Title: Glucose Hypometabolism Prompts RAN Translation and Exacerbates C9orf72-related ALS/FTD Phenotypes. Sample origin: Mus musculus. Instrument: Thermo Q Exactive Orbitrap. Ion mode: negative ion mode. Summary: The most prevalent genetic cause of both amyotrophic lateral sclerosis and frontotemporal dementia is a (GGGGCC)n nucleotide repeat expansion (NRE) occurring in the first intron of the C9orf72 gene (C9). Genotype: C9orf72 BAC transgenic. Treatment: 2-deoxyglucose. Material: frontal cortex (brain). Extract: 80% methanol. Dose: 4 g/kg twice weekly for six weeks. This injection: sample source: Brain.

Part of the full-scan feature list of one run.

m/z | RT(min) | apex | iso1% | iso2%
113.018 | 3.36 | 7.4e5 | - | -
114.990 | 3.40 | 7.9e5 | - | -
121.041 | 3.44 | 4.6e5 | 9 | -
112.954 | 3.44 | 4.3e5 | - | -
112.982 | 3.49 | 6.2e5 | - | -
116.907 | 3.49 | 4.4e5 | - | -
118.904 | 3.53 | 4.1e5 | - | -
89.024 | 3.63 | 9.7e5 | - | -
137.024 | 3.72 | 8.2e5 | 8 | -
89.024 | 3.85 | 9.7e5 | - | -
155.002 | 4.08 | 7.5e5 | - | -
89.024 | 4.10 | 9.0e5 | - | -
131.071 | 4.17 | 7.4e5 | 7 | -
89.024 | 4.19 | 8.1e5 | - | -
155.002 | 4.28 | 7.6e5 | - | -
89.024 | 4.35 | 8.8e5 | - | -
155.002 | 4.42 | 7.4e5 | - | -
155.002 | 4.48 | 7.5e5 | - | -
89.024 | 4.60 | 8.7e5 | - | -
155.002 | 4.60 | 7.6e5 | - | -
111.020 | 4.68 | 8.4e6 | 5 | -
89.024 | 4.71 | 9.0e5 | - | -
88.004 | 4.71 | 4.9e5 | - | -
205.071 | 4.75 | 2.0e6 | 9 | 1
233.103 | 4.86 | 2.1e6 | 11 | 1
88.004 | 4.97 | 5.0e5 | - | -
155.002 | 4.99 | 8.2e5 | - | -
89.024 | 5.10 | 1.0e6 | - | -
540.175 | 5.21 | 1.1e6 | - | -
457.151 | 5.21 | 5.5e5 | 25 | -
190.054 | 5.23 | 2.9e6 | 8 | 5
533.186 | 5.23 | 2.4e6 | 23 | 4
112.986 | 5.23 | 2.1e6 | - | -
326.110 | 5.25 | 7.4e7 | 13 | 2
134.047 | 5.25 | 2.5e7 | 6 | -
266.089 | 5.25 | 1.3e7 | 11 | 1
302.066 | 5.25 | 8.0e6 | 11 | 33
541.172 | 5.25 | 4.6e6 | 23 | 5
329.085 | 5.25 | 2.4e6 | - | -
348.092 | 5.25 | 6.5e5 | 12 | -
312.095 | 5.25 | 3.9e5 | 15 | -
128.035 | 5.27 | 2.2e6 | - | -
135.044 | 5.27 | 4.4e5 | - | -
89.024 | 5.31 | 1.0e6 | - | -
117.056 | 5.33 | 2.0e6 | 6 | -
155.002 | 5.37 | 8.8e5 | - | -
89.024 | 5.39 | 9.7e5 | - | -
112.052 | 5.67 | 4.8e6 | 4 | -
89.024 | 5.69 | 9.7e5 | - | -
130.087 | 5.88 | 5.5e5 | - | -
118.918 | 5.88 | 4.0e5 | - | -
89.024 | 5.90 | 1.1e6 | - | -
243.062 | 5.97 | 1.6e7 | 10 | 1
279.039 | 5.97 | 5.6e6 | 10 | 32
303.083 | 5.97 | 4.7e6 | 12 | 2
306.058 | 5.97 | 2.6e6 | 10 | 2
487.131 | 5.97 | 8.4e5 | 19 | 4
325.065 | 5.97 | 6.6e5 | 14 | 2
495.117 | 5.97 | 5.7e5 | 21 | 6
111.020 | 5.99 | 1.3e6 | 5 | -
89.024 | 6.01 | 1.1e6 | - | -
155.002 | 6.01 | 1.0e6 | - | -
88.004 | 6.01 | 5.5e5 | - | -
133.992 | 6.09 | 4.9e5 | 3 | -
151.061 | 6.14 | 1.2e6 | 5 | -
137.035 | 6.14 | 4.6e5 | 6 | -
379.100 | 6.18 | 4.2e5 | 16 | -
135.031 | 6.26 | 2.2e7 | 6 | -
293.052 | 6.26 | 1.4e6 | 11 | -
217.034 | 6.26 | 4.9e5 | 9 | -
102.020 | 6.32 | 6.0e5 | 3 | -
155.002 | 6.35 | 1.2e6 | - | -
89.024 | 6.35 | 1.2e6 | - | -
89.024 | 6.50 | 1.4e6 | - | -
164.071 | 6.63 | 7.2e6 | 10 | -
103.040 | 6.67 | 7.8e5 | 5 | -
88.004 | 6.67 | 5.3e5 | - | -
89.024 | 6.80 | 1.3e6 | - | -
118.918 | 6.80 | 7.7e5 | - | -
87.009 | 6.80 | 5.9e5 | - | -
239.066 | 6.80 | 4.5e5 | 6 | 33
130.087 | 6.82 | 1.3e7 | 0 | -
131.090 | 6.82 | 8.3e5 | 3 | -
194.906 | 6.92 | 4.5e5 | - | -
87.009 | 6.94 | 1.1e6 | - | -
189.034 | 6.94 | 4.0e5 | - | -
89.024 | 6.96 | 1.3e6 | - | -
330.069 | 6.98 | 5.0e5 | 11 | -
303.050 | 7.00 | 4.1e5 | 13 | 34
267.073 | 7.02 | 2.2e7 | 11 | 1
535.154 | 7.02 | 1.1e6 | 24 | 5
349.076 | 7.02 | 4.5e5 | - | -
218.103 | 7.06 | 1.0e7 | 10 | 1
437.214 | 7.06 | 9.1e5 | 21 | 4
281.099 | 7.06 | 6.2e5 | 9 | -
486.184 | 7.06 | 5.7e5 | 19 | 4
110.976 | 7.06 | 5.2e5 | - | -
118.918 | 7.06 | 4.1e5 | - | -
309.112 | 7.06 | 3.8e5 | 10 | -
89.024 | 7.12 | 1.3e6 | - | -
410.130 | 7.12 | 8.2e5 | 17 | -
392.120 | 7.12 | 7.3e5 | 16 | 3
191.078 | 7.19 | 1.6e6 | 5 | -
89.024 | 7.25 | 1.5e6 | - | -
142.998 | 7.25 | 6.4e5 | - | -
233.030 | 7.27 | 1.8e6 | 9 | -
160.061 | 7.29 | 5.6e5 | 6 | -
130.051 | 7.31 | 8.0e5 | 6 | -
226.996 | 7.33 | 3.6e6 | 7 | 33
173.009 | 7.33 | 2.1e6 | 7 | 1
129.019 | 7.33 | 1.9e6 | 6 | -
142.998 | 7.33 | 7.4e5 | 6 | -
190.036 | 7.33 | 7.4e5 | 7 | -
208.986 | 7.35 | 6.3e5 | 7 | -
119.035 | 7.40 | 6.2e6 | - | -
112.988 | 7.44 | 4.8e5 | 5 | -
166.018 | 7.48 | 3.5e6 | 4 | 4
274.981 | 7.48 | 5.9e5 | 7 | 32
358.045 | 7.48 | 4.0e5 | 13 | 4
103.040 | 7.53 | 1.5e6 | - | -
242.078 | 7.53 | 9.3e5 | 10 | 2
203.082 | 7.55 | 1.2e6 | 12 | -
223.082 | 7.57 | 3.8e5 | 9 | -
165.077 | 7.59 | 2.4e6 | 7 | 1
148.044 | 7.61 | 3.2e6 | 5 | 4
254.015 | 7.61 | 2.4e6 | 6 | 2
181.050 | 7.61 | 1.4e6 | 11 | -
142.998 | 7.61 | 6.5e5 | - | -
236.005 | 7.61 | 6.5e5 | - | -
373.077 | 7.61 | 3.8e5 | 16 | -
103.040 | 7.63 | 3.2e6 | 5 | 1
89.024 | 7.65 | 1.6e6 | - | -
243.062 | 7.72 | 5.2e5 | 9 | -
178.018 | 7.74 | 6.6e5 | 5 | 4
89.024 | 7.78 | 5.5e6 | - | -
160.061 | 7.78 | 6.9e5 | 8 | -
143.057 | 7.80 | 6.5e5 | 4 | -
263.111 | 7.82 | 2.5e6 | 7 | -
155.002 | 7.82 | 1.9e6 | - | -
90.028 | 7.82 | 9.3e5 | - | -
203.090 | 7.82 | 9.0e5 | 5 | -
239.066 | 7.82 | 3.9e5 | 7 | 33
89.002 | 7.90 | 9.6e5 | - | -
293.121 | 7.90 | 5.4e5 | - | -
288.986 | 7.92 | 1.3e6 | - | -
270.975 | 7.92 | 6.5e5 | - | -
89.047 | 7.94 | 1.9e6 | 5 | -
187.042 | 7.96 | 7.6e7 | 7 | 1
186.045 | 7.96 | 2.0e7 | 2 | 26
89.024 | 7.98 | 5.6e8 | 0 | 1
221.012 | 7.98 | 2.2e6 | 6 | -
171.027 | 7.98 | 1.5e6 | - | -
201.038 | 7.98 | 1.0e6 | 7 | -
115.021 | 7.98 | 6.6e5 | - | -
90.027 | 8.01 | 2.0e7 | 1 | 1
179.056 | 8.01 | 4.0e6 | 7 | -
125.001 | 8.01 | 6.4e5 | - | -
247.013 | 8.01 | 5.2e5 | - | -
187.035 | 8.01 | 4.0e5 | - | -
89.022 | 8.03 | 4.0e6 | 3 | 6
89.002 | 8.03 | 2.3e6 | 4 | -
71.014 | 8.03 | 3.9e5 | - | -
263.041 | 8.05 | 4.8e5 | - | -
89.024 | 8.07 | 4.9e8 | - | -
87.009 | 8.07 | 1.3e6 | - | -
89.024 | 8.11 | 4.3e8 | - | -
281.051 | 8.11 | 4.2e5 | - | -
116.072 | 8.13 | 5.5e6 | 6 | -
142.998 | 8.13 | 4.5e5 | - | -
313.114 | 8.13 | 3.9e5 | - | -
228.993 | 8.15 | 8.0e5 | 6 | -
259.059 | 8.15 | 5.4e5 | 13 | 32
89.028 | 8.17 | 1.3e6 | - | -
89.046 | 8.17 | 1.2e6 | - | -
155.002 | 8.19 | 1.9e6 | - | -
282.084 | 8.19 | 1.3e6 | 10 | -
112.986 | 8.19 | 1.1e6 | - | -
335.143 | 8.19 | 8.3e5 | 9 | -
114.056 | 8.21 | 2.6e6 | 7 | -
147.030 | 8.21 | 6.5e5 | - | -
101.024 | 8.21 | 6.5e5 | - | -
208.986 | 8.23 | 5.3e5 | - | -
142.998 | 8.27 | 6.5e5 | - | -
151.061 | 8.29 | 1.3e6 | 6 | -
217.083 | 8.29 | 8.9e5 | 9 | -
222.134 | 8.33 | 1.8e6 | 10 | -
89.003 | 8.33 | 4.8e5 | - | -
151.026 | 8.35 | 2.1e7 | 5 | 1
141.017 | 8.35 | 4.3e6 | - | -
155.002 | 8.35 | 2.0e6 | - | -
217.003 | 8.35 | 1.8e6 | 7 | 1
152.002 | 8.37 | 2.1e6 | 3 | 5
142.998 | 8.37 | 7.7e5 | - | -
303.060 | 8.37 | 4.1e5 | 16 | -
280.068 | 8.39 | 1.0e6 | 11 | -
119.035 | 8.41 | 6.3e6 | - | -
130.087 | 8.41 | 7.0e5 | - | -
101.024 | 8.41 | 6.1e5 | - | -
128.035 | 8.43 | 1.6e7 | 6 | 1
320.062 | 8.43 | 2.9e6 | 13 | 2
302.051 | 8.43 | 1.6e6 | - | -
352.125 | 8.45 | 9.5e5 | 14 | 4
169.017 | 8.45 | 4.9e5 | - | -
130.087 | 8.49 | 6.8e5 | - | -
111.020 | 8.49 | 6.1e5 | 5 | -
155.002 | 8.51 | 2.2e6 | - | -
155.010 | 8.51 | 1.0e6 | 6 | -
88.004 | 8.51 | 5.7e5 | - | -
89.024 | 8.53 | 5.8e7 | 4 | -
214.022 | 8.53 | 4.9e5 | - | -
220.119 | 8.55 | 1.2e6 | 11 | 2
146.082 | 8.55 | 5.4e5 | 7 | -
89.024 | 8.57 | 5.0e7 | 4 | -
286.078 | 8.57 | 1.4e6 | 8 | 2
222.134 | 8.59 | 3.3e6 | 9 | 1
223.082 | 8.59 | 1.7e6 | 9 | 2
101.024 | 8.59 | 8.2e5 | - | -
142.998 | 8.59 | 7.7e5 | 6 | -
205.071 | 8.59 | 5.5e5 | 7 | -
208.119 | 8.61 | 1.4e6 | 9 | -
187.072 | 8.63 | 8.6e5 | 7 | -
283.078 | 8.63 | 7.4e5 | 8 | -
91.003 | 8.65 | 7.3e5 | - | -
88.004 | 8.65 | 5.5e5 | 3 | -
236.004 | 8.67 | 2.4e6 | 7 | 2
253.031 | 8.67 | 4.7e5 | 10 | -
254.015 | 8.69 | 7.8e6 | 7 | 2
87.009 | 8.73 | 6.7e5 | - | -
91.003 | 8.75 | 1.3e6 | - | -
202.987 | 8.75 | 7.7e5 | - | -
180.066 | 8.77 | 2.8e6 | 10 | -
235.953 | 8.77 | 3.8e5 | - | -
89.024 | 8.79 | 2.9e7 | - | -
142.998 | 8.79 | 5.7e5 | - | -
105.019 | 8.81 | 1.2e6 | - | -
127.001 | 8.81 | 1.2e6 | 4 | -
140.986 | 8.81 | 4.3e5 | - | -
219.014 | 8.81 | 3.9e5 | 9 | -
146.046 | 8.84 | 1.7e6 | 6 | -
144.030 | 8.84 | 4.2e5 | 6 | -
226.996 | 8.86 | 2.5e6 | 6 | 33
358.987 | 8.94 | 4.5e5 | 10 | -
185.022 | 8.96 | 5.5e6 | 4 | 1
377.049 | 8.96 | 1.8e6 | 11 | 3
203.020 | 8.96 | 1.3e6 | 8 | 2
137.035 | 8.96 | 4.4e5 | 7 | -
102.020 | 8.98 | 4.1e5 | - | -
189.040 | 9.02 | 1.8e6 | 8 | 2
181.072 | 9.09 | 1.5e6 | 7 | 1
130.087 | 9.09 | 7.1e5 | - | -
89.024 | 9.11 | 2.2e7 | - | -
157.036 | 9.11 | 6.8e5 | - | -
124.991 | 9.13 | 2.4e7 | 2 | 5
317.018 | 9.13 | 2.8e6 | 9 | 4
299.007 | 9.13 | 5.4e5 | 9 | 4
298.956 | 9.15 | 1.3e6 | - | -
376.934 | 9.15 | 5.2e5 | 17 | 16
89.024 | 9.17 | 2.6e7 | 0 | -
159.030 | 9.17 | 7.8e5 | 6 | -
89.024 | 9.24 | 1.9e7 | 0 | -
75.009 | 9.24 | 5.0e5 | - | -
171.066 | 9.26 | 6.1e5 | 8 | -
126.905 | 9.28 | 3.6e6 | - | -
318.932 | 9.28 | 9.7e5 | 8 | -
89.024 | 9.32 | 2.0e7 | - | -
172.958 | 9.36 | 1.6e6 | - | -
232.979 | 9.36 | 4.7e5 | - | -
189.004 | 9.36 | 4.4e5 | 8 | -
152.996 | 9.41 | 2.5e6 | 3 | -
345.022 | 9.41 | 8.4e5 | 10 | -
196.028 | 9.45 | 1.6e6 | 5 | 5
88.040 | 9.47 | 2.4e6 | 4 | -
239.077 | 9.47 | 4.9e5 | 8 | -
155.002 | 9.51 | 2.8e6 | - | -
252.066 | 9.53 | 5.5e5 | 8 | -
302.101 | 9.53 | 4.0e5 | 9 | -
316.116 | 9.55 | 1.4e7 | 11 | 2
242.080 | 9.55 | 2.6e6 | 7 | 1
239.115 | 9.55 | 7.7e5 | 11 | -
343.050 | 9.55 | 4.9e5 | 12 | -
88.040 | 9.57 | 2.9e7 | - | -
387.165 | 9.57 | 4.9e6 | 13 | 2
132.030 | 9.57 | 2.0e6 | 5 | -
181.029 | 9.57 | 9.3e5 | 5 | 5
130.052 | 9.57 | 5.4e5 | - | -
304.078 | 9.59 | 6.2e5 | - | -
649.304 | 9.59 | 4.6e5 | 28 | 6
179.056 | 9.59 | 4.2e5 | - | -
88.038 | 9.61 | 4.1e5 | - | -
130.023 | 9.61 | 3.8e5 | - | -
212.065 | 9.63 | 6.9e5 | - | -
124.040 | 9.63 | 3.9e5 | - | -
130.062 | 9.65 | 8.0e7 | 0 | -
88.040 | 9.65 | 3.8e7 | 0 | -
261.131 | 9.65 | 6.8e6 | 8 | 1
131.065 | 9.65 | 3.7e6 | 2 | -
392.201 | 9.65 | 2.7e6 | 14 | 2
131.059 | 9.65 | 8.9e5 | 4 | -
654.340 | 9.65 | 7.2e5 | 24 | 5
523.270 | 9.65 | 4.8e5 | 21 | -
785.409 | 9.65 | 4.2e5 | 33 | 11
166.039 | 9.65 | 4.0e5 | - | -
89.024 | 9.67 | 1.5e7 | - | -
105.019 | 9.67 | 1.8e6 | 3 | -
283.113 | 9.69 | 1.1e6 | 10 | -
139.984 | 9.69 | 7.3e5 | - | -
130.066 | 9.69 | 3.9e5 | - | -
294.993 | 9.71 | 4.7e5 | - | -
253.130 | 9.71 | 4.6e5 | 15 | -
127.051 | 9.73 | 1.3e6 | 6 | -
112.052 | 9.75 | 6.6e6 | 4 | -
142.998 | 9.79 | 1.2e6 | 6 | -
292.067 | 9.81 | 2.5e6 | 11 | -
139.984 | 9.81 | 1.9e6 | - | -
309.094 | 9.81 | 6.1e5 | 14 | -
124.040 | 9.81 | 4.0e5 | - | -
118.051 | 9.83 | 2.3e7 | 4 | 1
310.078 | 9.83 | 4.2e6 | 11 | 2
173.009 | 9.83 | 2.4e6 | 6 | 1
126.031 | 9.83 | 5.1e5 | 4 | -
89.024 | 9.85 | 1.4e7 | - | -
130.087 | 9.85 | 7.4e5 | 8 | -
94.980 | 9.85 | 4.3e5 | - | -
129.019 | 9.87 | 2.8e6 | - | -
292.016 | 9.87 | 1.4e6 | - | -
99.009 | 9.87 | 6.8e5 | - | -
236.005 | 9.87 | 6.1e5 | 7 | -
208.986 | 9.87 | 4.9e5 | 7 | 33
226.996 | 9.89 | 2.2e6 | 6 | -
254.015 | 9.89 | 1.8e6 | 7 | 2
154.062 | 9.91 | 3.1e6 | 6 | -
133.050 | 9.91 | 5.4e5 | 6 | 5
131.046 | 9.91 | 4.8e5 | - | -
135.030 | 9.97 | 2.2e7 | 4 | 1
309.046 | 9.97 | 3.9e5 | 12 | -
327.057 | 9.99 | 2.8e6 | 11 | 3
308.995 | 9.99 | 1.2e6 | - | -
89.024 | 10.03 | 1.3e7 | - | -
172.958 | 10.05 | 1.2e6 | - | -
245.043 | 10.07 | 5.6e6 | 6 | 2
287.052 | 10.07 | 2.1e6 | 11 | 2
209.030 | 10.07 | 6.4e5 | 7 | -
111.020 | 10.07 | 5.8e5 | 6 | -
189.004 | 10.07 | 5.3e5 | 8 | -
155.002 | 10.11 | 3.2e6 | - | -
228.993 | 10.11 | 7.0e5 | - | -
319.027 | 10.11 | 4.2e5 | 10 | -
297.972 | 10.13 | 1.5e6 | - | -
216.087 | 10.13 | 5.2e5 | 10 | -
142.998 | 10.13 | 5.1e5 | - | -
177.040 | 10.17 | 2.3e6 | - | -
167.021 | 10.17 | 8.5e5 | 6 | -
337.089 | 10.17 | 7.8e5 | 14 | -
319.078 | 10.17 | 7.5e5 | 14 | -
145.054 | 10.17 | 3.8e5 | - | -
127.051 | 10.19 | 2.7e6 | - | -
292.036 | 10.19 | 6.0e5 | - | -
102.056 | 10.23 | 1.2e7 | 5 | -
127.051 | 10.25 | 3.2e6 | 6 | -
270.076 | 10.25 | 2.4e6 | - | -
112.986 | 10.25 | 6.9e5 | - | -
291.131 | 10.25 | 5.9e5 | 16 | -
145.062 | 10.27 | 1.1e8 | 0 | 1
146.065 | 10.27 | 6.2e6 | 2 | -
146.059 | 10.27 | 8.8e5 | 4 | -
124.007 | 10.29 | 3.0e8 | 0 | 5
102.056 | 10.29 | 2.0e7 | 4 | 1
125.010 | 10.29 | 6.7e6 | 1 | 5
125.006 | 10.29 | 2.3e6 | - | -
624.065 | 10.29 | 2.0e6 | 15 | 22
79.957 | 10.29 | 1.2e6 | - | -
271.004 | 10.29 | 8.9e5 | - | -
249.022 | 10.31 | 3.8e7 | 4 | 9
499.051 | 10.31 | 5.2e6 | 14 | 17
749.080 | 10.31 | 1.3e6 | 21 | 29
125.004 | 10.31 | 1.1e6 | - | -
874.094 | 10.31 | 6.6e5 | 36 | 34
89.024 | 10.33 | 1.2e7 | - | -
124.001 | 10.33 | 9.2e5 | - | -
130.087 | 10.33 | 7.9e5 | - | -
374.036 | 10.33 | 7.7e5 | 4 | 11
116.072 | 10.35 | 5.4e5 | - | -
165.040 | 10.36 | 1.0e6 | - | -
124.045 | 10.38 | 6.7e5 | - | -
403.555 | 10.38 | 4.5e5 | 37 | -
298.023 | 10.40 | 1.3e6 | - | -
206.010 | 10.40 | 4.5e5 | - | -
308.098 | 10.44 | 3.7e6 | 13 | 2
433.113 | 10.44 | 1.8e6 | 15 | 4
316.034 | 10.46 | 2.8e6 | 8 | 4
119.035 | 10.48 | 5.9e6 | - | -
74.025 | 10.48 | 1.6e6 | - | -
572.079 | 10.50 | 1.2e6 | 20 | 6
89.024 | 10.52 | 7.7e6 | - | -
254.015 | 10.52 | 1.9e6 | 8 | -
297.972 | 10.52 | 1.2e6 | - | -
236.005 | 10.52 | 5.2e5 | - | -
131.046 | 10.54 | 3.4e6 | 4 | 1
350.114 | 10.54 | 1.2e6 | 11 | 5
74.025 | 10.56 | 2.3e6 | 2 | -
